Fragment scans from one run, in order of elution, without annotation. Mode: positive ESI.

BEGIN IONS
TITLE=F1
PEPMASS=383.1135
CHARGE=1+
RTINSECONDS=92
337.066 158
320.046 79
319.040 291
303.029 173
302.033 268
301.031 999
291.029 91
290.033 150
289.031 702
259.020 95
END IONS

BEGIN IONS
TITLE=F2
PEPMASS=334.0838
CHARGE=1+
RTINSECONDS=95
311.068 277
299.034 243
294.061 85
293.057 999
288.052 991
287.034 229
270.042 862
257.023 89
252.030 75
158.973 128
END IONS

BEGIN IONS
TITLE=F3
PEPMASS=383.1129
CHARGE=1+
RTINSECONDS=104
337.050 110
319.041 280
303.028 231
302.034 282
301.031 999
291.028 213
290.034 207
289.031 874
259.020 183
190.086 88
END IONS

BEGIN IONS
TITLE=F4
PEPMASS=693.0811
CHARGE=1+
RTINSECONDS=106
360.038 61
359.033 848
358.038 159
357.037 999
261.919 26
161.141 25
118.835 25
61.047 27
END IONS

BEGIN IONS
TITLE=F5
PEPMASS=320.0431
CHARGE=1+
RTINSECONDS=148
297.027 367
287.043 573
279.016 252
274.070 342
269.033 999
225.043 654
221.012 259
207.032 622
135.044 303
84.959 371
END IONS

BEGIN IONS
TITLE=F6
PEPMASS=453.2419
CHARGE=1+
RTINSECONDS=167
271.151 43
227.125 166
197.114 68
196.101 33
195.099 999
166.091 22
165.088 795
163.072 133
151.072 725
100.076 25
END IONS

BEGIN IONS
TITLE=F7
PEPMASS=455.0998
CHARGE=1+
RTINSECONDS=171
349.058 69
288.053 88
283.048 309
266.041 76
265.038 999
247.027 418
241.038 57
220.064 56
195.098 50
151.072 49
END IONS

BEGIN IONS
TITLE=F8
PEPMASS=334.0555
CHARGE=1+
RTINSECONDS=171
293.058 145
288.053 232
283.048 333
270.042 135
266.041 56
265.038 999
247.027 368
229.016 41
215.031 346
142.029 101
END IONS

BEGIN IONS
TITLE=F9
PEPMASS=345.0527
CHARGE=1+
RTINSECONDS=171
345.056 118
322.036 74
304.026 190
299.020 83
282.013 82
281.010 999
263.000 500
222.968 128
220.989 66
158.024 128
END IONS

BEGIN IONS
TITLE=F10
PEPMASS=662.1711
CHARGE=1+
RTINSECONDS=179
340.102 112
324.078 40
323.075 466
317.057 64
306.068 89
305.065 999
264.058 51
263.054 664
221.044 71
219.065 125
END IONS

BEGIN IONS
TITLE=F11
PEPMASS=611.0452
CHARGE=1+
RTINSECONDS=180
611.046 480
421.036 245
399.015 139
381.004 191
307.026 399
306.989 165
289.015 999
288.979 220
262.999 181
217.049 203
END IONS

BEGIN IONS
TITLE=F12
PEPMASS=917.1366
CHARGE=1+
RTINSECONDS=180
595.072 132
397.043 178
327.074 264
309.064 840
309.027 496
291.053 999
291.017 240
273.043 181
265.074 125
265.038 204
END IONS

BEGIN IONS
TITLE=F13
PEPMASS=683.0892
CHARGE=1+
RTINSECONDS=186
397.044 86
353.054 74
335.043 170
327.074 200
310.067 73
309.064 746
292.057 88
291.053 999
273.042 219
265.074 147
END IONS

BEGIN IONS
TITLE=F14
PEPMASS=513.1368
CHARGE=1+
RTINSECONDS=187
280.089 78
279.085 999
279.023 101
261.075 162
236.063 70
235.060 261
235.034 474
219.065 86
217.049 84
191.070 202
END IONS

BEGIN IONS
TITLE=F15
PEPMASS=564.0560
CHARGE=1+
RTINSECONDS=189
453.062 536
435.051 593
421.031 113
420.028 999
393.041 241
281.010 183
276.979 163
262.999 334
248.984 140
247.976 86
END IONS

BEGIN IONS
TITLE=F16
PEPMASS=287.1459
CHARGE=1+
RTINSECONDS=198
245.044 141
243.064 125
225.109 143
219.065 463
213.054 110
195.099 133
181.083 249
163.072 999
151.072 200
113.059 225
END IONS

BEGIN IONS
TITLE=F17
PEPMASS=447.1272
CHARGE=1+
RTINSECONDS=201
447.127 999
424.163 134
407.156 27
406.152 315
311.137 30
281.080 26
276.075 79
268.096 27
258.064 255
240.054 35
END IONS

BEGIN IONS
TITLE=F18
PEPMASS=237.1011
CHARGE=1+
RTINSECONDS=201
237.101 388
219.091 19
218.088 99
193.075 172
193.049 25
192.073 999
191.070 210
177.053 17
152.042 14
67.018 23
END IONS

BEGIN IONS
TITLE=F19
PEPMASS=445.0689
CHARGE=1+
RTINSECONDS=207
445.068 143
399.081 565
353.076 757
344.057 355
343.064 112
342.061 999
311.075 178
310.070 987
298.073 110
296.055 242
END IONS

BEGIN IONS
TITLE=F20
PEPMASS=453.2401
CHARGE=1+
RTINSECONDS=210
386.077 128
342.033 86
340.072 51
314.038 48
299.069 94
257.080 96
227.125 223
195.098 999
165.088 655
151.072 65
END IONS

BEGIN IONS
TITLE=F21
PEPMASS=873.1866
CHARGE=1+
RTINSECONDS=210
595.110 583
551.121 587
533.110 253
489.120 187
471.110 136
353.053 317
335.043 438
327.074 132
309.063 999
291.053 490
END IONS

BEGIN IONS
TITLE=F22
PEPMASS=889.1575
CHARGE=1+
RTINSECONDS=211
549.083 979
536.075 389
531.072 530
523.103 357
505.092 239
504.085 210
307.025 209
291.026 260
290.023 999
289.015 206
END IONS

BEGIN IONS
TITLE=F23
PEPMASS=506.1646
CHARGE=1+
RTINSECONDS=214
305.065 32
295.164 122
267.169 113
261.075 55
185.100 46
184.096 999
168.101 32
167.070 53
139.075 63
125.059 38
END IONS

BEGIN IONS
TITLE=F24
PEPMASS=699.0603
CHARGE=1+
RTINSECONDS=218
593.072 786
575.060 949
531.073 749
513.062 537
351.015 867
333.005 930
307.026 614
289.015 999
243.064 897
217.085 561
END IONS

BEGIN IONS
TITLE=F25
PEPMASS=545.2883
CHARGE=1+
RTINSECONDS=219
283.150 173
257.135 256
239.124 361
225.109 999
207.098 409
195.098 464
177.088 304
165.088 212
163.072 876
151.072 163
END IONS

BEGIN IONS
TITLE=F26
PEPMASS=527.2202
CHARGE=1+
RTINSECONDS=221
527.219 999
499.225 71
416.151 241
239.124 85
225.109 82
207.098 119
195.098 299
177.088 91
165.088 217
163.072 211
END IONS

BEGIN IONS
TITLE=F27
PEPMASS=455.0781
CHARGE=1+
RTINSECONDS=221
455.078 44
437.068 50
333.075 171
317.076 57
316.071 486
315.064 936
307.059 56
288.074 179
287.069 999
259.075 41
END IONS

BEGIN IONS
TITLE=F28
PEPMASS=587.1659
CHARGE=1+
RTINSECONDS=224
587.165 317
569.155 36
310.044 30
301.118 191
300.106 30
299.103 406
281.092 85
267.131 56
171.056 999
170.048 208
END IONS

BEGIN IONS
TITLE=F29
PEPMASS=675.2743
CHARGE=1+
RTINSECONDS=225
358.133 19
357.130 155
342.138 114
341.135 999
END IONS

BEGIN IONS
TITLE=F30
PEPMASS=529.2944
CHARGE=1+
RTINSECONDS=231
283.150 479
253.140 165
239.124 482
223.130 169
207.098 935
195.098 999
177.088 807
165.088 750
163.072 424
151.072 180
END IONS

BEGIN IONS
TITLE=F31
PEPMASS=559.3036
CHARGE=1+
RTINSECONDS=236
433.215 249
283.151 234
239.124 474
225.109 363
223.130 377
207.098 578
195.098 999
177.088 465
165.088 655
163.072 659
END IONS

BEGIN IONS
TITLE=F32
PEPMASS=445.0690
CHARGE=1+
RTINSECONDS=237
445.071 151
399.081 650
353.076 742
344.058 385
343.065 104
342.061 893
311.075 173
310.070 999
298.074 105
296.055 204
END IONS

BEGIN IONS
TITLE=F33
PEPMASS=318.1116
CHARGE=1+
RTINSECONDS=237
295.096 110
290.090 283
273.083 57
272.080 999
254.069 138
236.057 35
229.073 24
211.063 24
179.106 38
81.070 23
END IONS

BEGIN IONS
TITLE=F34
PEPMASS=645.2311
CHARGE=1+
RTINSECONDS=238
449.131 124
448.128 980
393.068 99
392.065 999
374.055 44
350.054 25
345.015 67
336.003 165
334.995 23
278.982 22
END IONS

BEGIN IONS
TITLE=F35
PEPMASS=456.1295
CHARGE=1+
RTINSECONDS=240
456.132 385
439.133 72
400.068 112
301.060 138
288.039 59
278.045 999
260.034 234
220.974 360
202.963 70
180.101 61
END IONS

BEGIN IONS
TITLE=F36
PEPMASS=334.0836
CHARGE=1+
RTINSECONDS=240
334.084 137
317.137 49
311.068 217
294.060 88
293.057 999
289.055 50
288.052 729
270.042 671
252.030 66
158.973 86
END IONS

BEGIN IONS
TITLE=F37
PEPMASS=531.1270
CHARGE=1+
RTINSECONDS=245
531.131 594
513.118 487
487.139 154
485.121 280
459.142 206
325.069 174
297.075 179
283.059 999
273.075 238
191.070 142
END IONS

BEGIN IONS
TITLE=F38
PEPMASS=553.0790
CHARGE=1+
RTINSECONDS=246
289.070 307
288.062 218
267.031 103
265.016 770
237.021 999
235.059 147
221.044 79
209.026 396
151.038 212
84.974 127
END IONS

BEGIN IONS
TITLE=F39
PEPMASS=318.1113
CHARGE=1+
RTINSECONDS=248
301.143 23
295.096 191
290.090 278
277.086 42
273.083 67
272.080 999
254.069 115
236.057 41
229.074 28
161.096 26
END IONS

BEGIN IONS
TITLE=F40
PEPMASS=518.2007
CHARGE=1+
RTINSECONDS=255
303.085 62
277.106 21
261.075 138
244.068 87
243.064 999
235.096 36
217.085 56
215.069 19
198.112 190
187.075 15
END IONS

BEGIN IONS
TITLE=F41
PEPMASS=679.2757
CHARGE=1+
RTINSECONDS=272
679.275 455
445.068 87
427.058 82
400.142 118
378.129 94
377.126 999
359.115 378
302.047 138
255.090 141
237.079 252
END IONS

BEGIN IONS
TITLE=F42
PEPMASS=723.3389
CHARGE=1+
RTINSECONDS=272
723.339 963
583.292 392
445.068 121
443.245 118
403.170 127
400.142 177
377.126 999
359.115 440
255.090 203
237.079 366
END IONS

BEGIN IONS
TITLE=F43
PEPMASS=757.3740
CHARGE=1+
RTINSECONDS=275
438.217 157
437.214 999
419.203 11
401.193 41
344.154 21
343.150 199
203.104 55
163.036 25
END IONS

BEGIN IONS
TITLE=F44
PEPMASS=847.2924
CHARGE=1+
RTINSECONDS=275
437.214 213
434.113 218
433.068 654
415.232 999
415.058 347
376.047 268
358.037 215
312.170 599
302.149 252
199.144 266
END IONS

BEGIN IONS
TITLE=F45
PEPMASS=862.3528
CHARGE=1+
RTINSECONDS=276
449.131 133
448.128 999
446.132 39
393.068 100
392.065 915
391.062 21
390.070 43
374.055 36
345.016 48
336.003 128
END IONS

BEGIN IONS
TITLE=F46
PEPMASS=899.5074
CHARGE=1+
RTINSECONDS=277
485.286 253
440.234 197
439.230 999
438.217 144
437.215 957
436.221 56
417.248 65
235.059 54
143.081 47
134.096 91
END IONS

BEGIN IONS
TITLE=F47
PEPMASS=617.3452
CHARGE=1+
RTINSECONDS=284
301.161 146
283.151 512
271.151 97
253.140 98
239.124 80
207.098 931
195.098 999
177.088 891
165.088 763
163.072 101
END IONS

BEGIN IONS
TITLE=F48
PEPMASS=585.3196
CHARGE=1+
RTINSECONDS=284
301.161 97
289.161 49
283.151 373
271.151 73
253.140 54
241.140 36
207.098 578
195.098 999
177.088 554
165.088 774
END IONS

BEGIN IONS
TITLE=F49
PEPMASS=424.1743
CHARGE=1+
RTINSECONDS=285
424.169 755
407.256 250
406.164 261
233.116 163
218.044 269
217.122 218
190.049 999
175.075 321
172.039 686
120.044 308
END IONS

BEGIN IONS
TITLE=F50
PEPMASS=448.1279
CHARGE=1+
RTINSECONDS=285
448.132 476
412.291 188
411.287 525
392.065 999
345.060 168
344.058 216
336.003 234
329.066 179
328.063 226
300.068 190
END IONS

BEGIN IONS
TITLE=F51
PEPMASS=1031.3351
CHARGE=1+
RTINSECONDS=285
548.137 95
547.133 999
460.101 137
420.070 574
360.049 177
333.038 112
293.007 136
273.017 93
232.986 190
208.002 99
END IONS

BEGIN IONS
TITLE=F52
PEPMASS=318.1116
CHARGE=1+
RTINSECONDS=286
301.016 79
295.096 225
290.090 274
287.054 123
278.047 132
275.072 129
272.080 999
258.083 81
257.080 283
254.069 105
END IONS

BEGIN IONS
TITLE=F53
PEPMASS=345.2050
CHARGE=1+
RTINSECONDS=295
327.194 970
309.184 455
287.163 426
187.148 586
159.116 477
147.116 999
145.101 854
141.054 576
123.044 797
95.049 574
END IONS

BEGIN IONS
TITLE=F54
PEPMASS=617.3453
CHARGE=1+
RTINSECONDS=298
283.150 502
253.140 257
243.064 268
239.124 248
237.109 377
223.129 288
207.098 999
195.098 851
177.088 857
165.088 482
END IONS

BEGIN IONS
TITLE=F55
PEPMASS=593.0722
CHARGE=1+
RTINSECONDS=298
305.010 314
303.031 252
289.070 999
288.062 439
275.036 408
273.075 470
272.066 124
261.037 157
219.028 155
217.049 138
END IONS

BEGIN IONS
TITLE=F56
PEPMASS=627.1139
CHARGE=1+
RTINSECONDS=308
303.031 276
291.031 375
275.036 356
273.074 838
273.021 524
272.067 999
263.056 307
261.075 433
247.041 499
243.064 444
END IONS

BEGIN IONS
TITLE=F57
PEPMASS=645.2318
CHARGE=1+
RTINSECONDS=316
449.131 113
448.128 844
393.068 105
392.065 999
374.055 46
350.055 27
345.016 66
336.003 163
334.995 23
278.982 21
END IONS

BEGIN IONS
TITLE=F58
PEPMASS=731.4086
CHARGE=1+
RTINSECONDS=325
419.172 26
386.201 123
385.197 999
370.205 90
369.202 627
332.184 23
273.075 50
245.151 247
229.156 163
163.036 140
END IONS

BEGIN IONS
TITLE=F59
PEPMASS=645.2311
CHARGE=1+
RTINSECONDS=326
449.131 111
448.128 916
393.068 91
392.065 999
374.055 46
350.055 23
345.016 72
336.003 170
334.994 24
278.982 23
END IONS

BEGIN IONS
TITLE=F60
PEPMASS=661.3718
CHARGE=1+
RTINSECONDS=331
315.177 62
301.161 182
283.151 650
269.135 61
253.140 50
208.102 45
207.098 999
177.088 847
163.072 43
74.096 189
END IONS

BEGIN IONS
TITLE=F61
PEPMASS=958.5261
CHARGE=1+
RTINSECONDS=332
611.300 189
610.297 999
583.307 25
582.303 130
435.235 15
END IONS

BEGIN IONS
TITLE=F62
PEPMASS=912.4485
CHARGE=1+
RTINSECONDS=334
611.300 192
610.297 999
583.306 29
582.303 172
435.236 22
END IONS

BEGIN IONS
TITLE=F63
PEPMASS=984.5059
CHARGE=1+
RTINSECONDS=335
611.300 193
610.297 999
583.307 24
582.303 132
435.236 14
397.198 11
END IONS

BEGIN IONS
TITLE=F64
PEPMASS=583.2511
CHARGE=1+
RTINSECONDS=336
583.250 999
555.256 72
486.198 62
463.194 138
440.193 32
415.162 37
366.141 112
306.142 71
295.104 33
209.089 36
END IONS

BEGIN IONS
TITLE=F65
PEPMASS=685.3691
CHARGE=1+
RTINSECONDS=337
384.221 126
383.218 999
337.160 30
336.156 32
326.144 104
325.140 977
288.289 267
230.159 40
229.156 455
177.052 155
END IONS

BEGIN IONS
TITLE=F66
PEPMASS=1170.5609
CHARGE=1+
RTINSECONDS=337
611.300 155
610.297 999
584.254 25
583.246 169
582.303 166
555.255 12
463.189 14
435.235 21
366.142 12
END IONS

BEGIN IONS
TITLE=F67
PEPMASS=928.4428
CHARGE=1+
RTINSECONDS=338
611.300 165
610.297 999
583.306 26
582.303 158
435.235 21
END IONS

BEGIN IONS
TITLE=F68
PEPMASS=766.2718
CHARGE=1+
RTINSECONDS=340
569.169 153
525.180 103
524.172 33
449.131 125
448.128 929
393.068 114
392.065 999
374.055 46
345.016 57
336.003 143
END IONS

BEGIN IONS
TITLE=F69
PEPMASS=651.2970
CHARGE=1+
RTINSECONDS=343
511.192 169
481.182 90
431.144 54
283.150 110
269.135 97
269.081 54
257.081 104
207.098 597
177.088 999
163.072 492
END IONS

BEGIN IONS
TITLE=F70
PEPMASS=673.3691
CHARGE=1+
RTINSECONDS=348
337.158 94
309.072 26
301.161 82
284.154 29
283.151 378
253.140 50
208.102 39
207.098 943
178.092 40
177.088 999
END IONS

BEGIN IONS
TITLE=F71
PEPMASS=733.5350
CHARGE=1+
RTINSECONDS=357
319.303 166
318.299 999
301.292 36
300.289 201
283.282 30
282.278 182
270.279 29
264.268 21
252.268 20
60.044 664
END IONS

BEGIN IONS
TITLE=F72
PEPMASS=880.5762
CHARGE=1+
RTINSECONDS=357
563.284 28
319.303 101
318.299 999
301.292 20
300.289 224
282.278 201
270.279 29
264.268 26
169.133 25
70.065 34
END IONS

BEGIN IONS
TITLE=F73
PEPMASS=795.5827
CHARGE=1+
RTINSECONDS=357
319.303 134
318.299 999
307.281 24
306.278 188
300.289 195
283.283 24
282.278 189
270.278 29
95.085 22
60.045 626
END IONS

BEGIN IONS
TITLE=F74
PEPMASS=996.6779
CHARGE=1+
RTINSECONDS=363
319.303 90
318.299 999
301.292 16
300.289 206
283.283 14
282.278 171
270.278 26
264.268 24
252.268 15
95.085 16
END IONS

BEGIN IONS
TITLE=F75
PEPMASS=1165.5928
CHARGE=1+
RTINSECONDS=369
612.283 147
611.280 999
583.286 50
578.300 111
577.297 820
549.303 36
491.224 119
457.240 51
394.172 46
334.172 54
END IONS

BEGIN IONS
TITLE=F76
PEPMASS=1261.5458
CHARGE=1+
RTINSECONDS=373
673.250 176
628.249 95
627.246 596
523.185 162
508.193 124
507.189 999
448.153 108
430.142 77
368.148 135
328.096 218
END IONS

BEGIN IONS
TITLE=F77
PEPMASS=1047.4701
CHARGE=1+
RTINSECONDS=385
612.284 178
611.281 999
583.286 58
514.230 31
492.228 14
491.225 108
468.224 24
415.163 22
394.172 39
334.173 42
END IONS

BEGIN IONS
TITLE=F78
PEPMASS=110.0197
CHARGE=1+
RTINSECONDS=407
110.020 201
99.013 52
98.013 29
96.009 146
92.049 39
88.004 29
87.004 999
81.070 27
77.998 90
67.054 85
END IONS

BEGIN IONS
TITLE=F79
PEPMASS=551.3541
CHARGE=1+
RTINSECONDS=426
551.354 999
465.244 21
199.094 17
185.077 19
184.169 18
184.073 212
171.062 14
127.036 12
111.041 11
86.096 17
END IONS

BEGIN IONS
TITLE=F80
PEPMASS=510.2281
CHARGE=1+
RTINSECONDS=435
510.226 93
479.204 150
478.201 999
469.321 172
468.314 772
467.312 58
435.178 53
434.175 409
385.233 35
95.085 15
END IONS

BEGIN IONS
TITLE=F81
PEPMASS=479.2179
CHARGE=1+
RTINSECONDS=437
456.204 50
438.224 86
436.197 76
435.194 480
430.189 127
413.182 127
412.178 999
394.167 340
353.206 57
187.075 48
END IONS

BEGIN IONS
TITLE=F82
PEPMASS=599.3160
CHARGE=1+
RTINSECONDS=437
599.316 726
340.252 45
339.249 420
321.239 368
302.071 80
301.067 869
284.060 80
283.057 999
265.046 112
257.078 661
END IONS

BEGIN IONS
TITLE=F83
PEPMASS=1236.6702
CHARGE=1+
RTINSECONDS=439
837.431 201
794.409 135
793.406 587
750.382 95
749.379 457
435.194 384
430.188 73
413.181 97
412.178 999
394.167 517
END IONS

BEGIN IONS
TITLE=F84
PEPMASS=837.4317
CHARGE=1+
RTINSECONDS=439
794.409 111
793.406 285
750.383 90
749.380 243
435.194 400
430.189 97
413.182 146
412.178 999
395.171 68
394.167 520
END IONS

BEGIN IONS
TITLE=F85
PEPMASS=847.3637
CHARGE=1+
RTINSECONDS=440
606.237 103
476.123 254
449.132 135
448.220 127
448.128 837
432.096 148
393.068 111
392.065 999
336.003 141
201.163 107
END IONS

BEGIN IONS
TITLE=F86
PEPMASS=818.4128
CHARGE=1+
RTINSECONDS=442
622.312 34
621.309 137
578.286 20
577.283 74
420.178 122
419.174 999
377.128 11
363.111 41
362.104 79
201.163 27
END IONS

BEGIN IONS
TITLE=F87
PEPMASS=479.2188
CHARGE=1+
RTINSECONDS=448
456.206 56
436.197 86
435.194 478
430.189 110
413.182 125
412.178 999
395.171 51
394.167 349
371.217 41
353.208 41
END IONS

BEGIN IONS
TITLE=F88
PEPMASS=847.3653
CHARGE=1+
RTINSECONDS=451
650.262 60
606.237 117
476.123 265
449.132 146
448.128 798
432.096 167
393.068 108
392.065 999
336.003 160
201.163 131
END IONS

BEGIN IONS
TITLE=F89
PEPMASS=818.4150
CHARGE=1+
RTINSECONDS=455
622.312 40
621.309 155
578.287 20
577.283 95
420.178 133
419.174 999
363.111 23
362.103 25
201.163 14
END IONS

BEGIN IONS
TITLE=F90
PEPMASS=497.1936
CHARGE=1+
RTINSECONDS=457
497.192 306
474.177 342
457.170 84
456.167 460
446.145 96
412.141 122
284.042 131
240.016 94
171.157 96
170.153 999
END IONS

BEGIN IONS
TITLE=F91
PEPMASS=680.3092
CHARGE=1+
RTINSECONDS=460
680.308 296
637.292 209
610.263 154
609.260 679
466.133 135
465.131 999
438.143 230
421.141 152
412.156 348
364.070 135
END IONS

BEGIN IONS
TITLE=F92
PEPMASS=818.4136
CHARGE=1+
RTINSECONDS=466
622.312 36
621.309 165
578.287 21
577.283 90
420.178 123
419.174 999
363.112 19
362.103 11
201.163 12
184.073 14
END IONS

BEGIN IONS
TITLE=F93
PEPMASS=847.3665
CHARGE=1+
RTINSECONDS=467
476.123 189
449.132 174
448.128 926
432.096 112
393.068 115
392.065 999
345.016 55
336.003 147
201.163 51
184.073 55
END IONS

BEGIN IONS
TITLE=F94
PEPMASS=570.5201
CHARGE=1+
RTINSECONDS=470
570.519 999
538.311 50
529.192 48
354.336 54
319.227 41
201.167 53
200.164 704
186.148 159
182.154 42
172.133 225
END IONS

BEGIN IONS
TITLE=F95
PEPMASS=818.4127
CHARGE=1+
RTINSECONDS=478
622.312 33
621.309 157
578.286 21
577.284 96
420.178 123
419.174 999
363.112 22
362.103 10
201.163 12
184.073 19
END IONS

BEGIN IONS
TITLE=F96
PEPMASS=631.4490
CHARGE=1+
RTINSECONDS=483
631.453 529
613.444 30
354.232 97
353.229 999
337.234 105
335.219 50
109.101 24
95.085 44
81.070 51
67.054 31
END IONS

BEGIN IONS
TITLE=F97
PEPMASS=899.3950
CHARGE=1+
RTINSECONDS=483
899.389 184
681.312 217
680.309 815
637.291 283
610.263 208
609.259 999
465.130 905
458.163 131
438.143 207
412.156 397
END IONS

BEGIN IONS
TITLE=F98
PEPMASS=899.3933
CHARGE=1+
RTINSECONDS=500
681.312 168
680.309 794
637.291 292
610.263 205
609.260 999
465.131 937
440.188 116
438.143 208
421.141 120
412.156 342
END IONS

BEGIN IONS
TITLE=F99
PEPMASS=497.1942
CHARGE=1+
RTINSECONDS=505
497.194 658
474.177 663
457.171 142
456.167 999
446.145 265
412.140 296
307.058 122
284.042 297
240.016 283
219.067 158
END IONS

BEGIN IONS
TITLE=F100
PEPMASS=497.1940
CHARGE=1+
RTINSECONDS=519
497.193 668
474.177 696
457.170 153
456.167 999
446.145 251
412.140 335
307.058 161
284.042 340
240.016 295
219.067 160
END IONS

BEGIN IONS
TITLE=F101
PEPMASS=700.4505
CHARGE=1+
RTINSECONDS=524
700.451 367
445.246 38
405.222 162
404.218 999
320.226 88
319.223 811
308.294 62
306.278 85
192.026 275
177.088 37
END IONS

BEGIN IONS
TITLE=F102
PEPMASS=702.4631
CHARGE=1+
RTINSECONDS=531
702.466 347
445.244 39
405.221 161
404.218 999
336.156 23
322.242 70
321.239 697
308.294 40
306.278 194
192.026 281
END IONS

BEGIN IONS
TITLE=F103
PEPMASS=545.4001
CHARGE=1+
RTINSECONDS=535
415.334 66
329.192 73
283.150 149
253.140 129
207.098 519
185.080 102
183.065 55
177.088 999
169.042 57
149.074 75
END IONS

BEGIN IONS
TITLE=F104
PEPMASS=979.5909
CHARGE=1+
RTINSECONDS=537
979.591 999
817.539 58
700.355 89
699.352 491
538.305 59
537.301 417
421.130 33
365.104 64
347.093 29
306.278 59
END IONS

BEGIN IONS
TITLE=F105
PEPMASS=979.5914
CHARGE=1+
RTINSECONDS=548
979.592 999
817.540 56
700.356 99
699.353 494
575.501 20
538.305 66
537.302 408
347.093 27
306.278 84
95.085 18
END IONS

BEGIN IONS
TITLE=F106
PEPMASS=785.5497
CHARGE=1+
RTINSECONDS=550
386.276 73
385.272 415
367.262 161
349.251 58
185.076 74
184.073 999
135.116 43
124.999 45
95.085 48
86.096 101
END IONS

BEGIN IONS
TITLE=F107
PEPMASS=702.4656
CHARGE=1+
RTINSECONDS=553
702.467 315
445.245 44
405.221 150
404.218 999
322.242 70
321.239 697
306.278 76
201.163 23
192.026 272
109.101 22
END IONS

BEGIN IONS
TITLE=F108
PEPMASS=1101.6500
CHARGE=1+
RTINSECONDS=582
1101.651 999
846.411 38
845.409 238
821.410 116
777.545 32
703.298 35
567.187 48
521.307 44
509.146 58
347.094 62
END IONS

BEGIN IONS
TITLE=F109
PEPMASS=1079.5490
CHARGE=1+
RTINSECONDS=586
681.312 216
680.308 751
637.292 310
610.263 173
609.259 999
483.205 140
465.130 941
438.142 202
421.141 128
412.156 378
END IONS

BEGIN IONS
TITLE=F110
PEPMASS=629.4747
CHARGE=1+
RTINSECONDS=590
629.480 853
611.464 677
329.210 911
275.200 971
147.116 598
109.101 999
107.085 551
95.085 817
81.070 883
67.054 697
END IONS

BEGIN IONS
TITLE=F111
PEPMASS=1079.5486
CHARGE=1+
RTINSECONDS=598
681.312 189
680.309 837
637.292 262
610.262 209
609.260 999
466.135 120
465.130 827
440.189 109
438.143 185
412.156 359
END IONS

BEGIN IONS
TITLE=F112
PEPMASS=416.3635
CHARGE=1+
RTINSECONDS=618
416.363 619
398.268 34
205.122 26
200.091 40
191.106 287
177.090 42
164.083 49
152.082 113
151.075 999
150.067 288
END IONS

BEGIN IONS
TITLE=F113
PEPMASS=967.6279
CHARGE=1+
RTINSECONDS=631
967.622 999
805.577 38
686.375 61
685.373 416
523.323 108
405.136 71
347.094 47
339.287 21
91.041 22
85.030 24
END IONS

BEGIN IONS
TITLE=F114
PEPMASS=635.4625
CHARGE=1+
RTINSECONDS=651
635.461 999
496.419 80
495.416 456
341.304 12
277.216 49
163.036 108
121.101 22
95.085 12
81.070 24
69.070 17
END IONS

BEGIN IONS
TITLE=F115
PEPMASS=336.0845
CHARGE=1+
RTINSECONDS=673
336.085 234
313.069 216
295.056 99
280.022 49
257.080 66
238.996 438
233.990 161
229.959 999
215.980 50
95.085 51
END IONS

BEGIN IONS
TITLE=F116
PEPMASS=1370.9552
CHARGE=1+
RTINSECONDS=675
664.454 207
663.451 519
608.392 142
607.389 402
552.330 180
551.327 541
496.268 306
495.264 999
439.202 436
383.139 134
END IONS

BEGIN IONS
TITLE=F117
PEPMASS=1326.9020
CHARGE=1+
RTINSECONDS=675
664.454 205
663.450 394
608.392 223
607.388 498
552.330 205
551.326 522
496.267 329
495.264 999
439.201 489
383.139 227
END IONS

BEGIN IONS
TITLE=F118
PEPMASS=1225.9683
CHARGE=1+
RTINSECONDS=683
663.451 153
607.389 215
551.327 247
496.268 190
495.264 558
439.202 271
383.139 117
324.289 358
307.282 220
306.278 999
END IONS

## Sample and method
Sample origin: Alternaria
MS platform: Q Exactive
Time: 3 weeks
Extract: ethyl acetate
Material: fungal culture extract
Method: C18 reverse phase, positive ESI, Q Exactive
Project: Chemical and Genetic Fungal Diversity
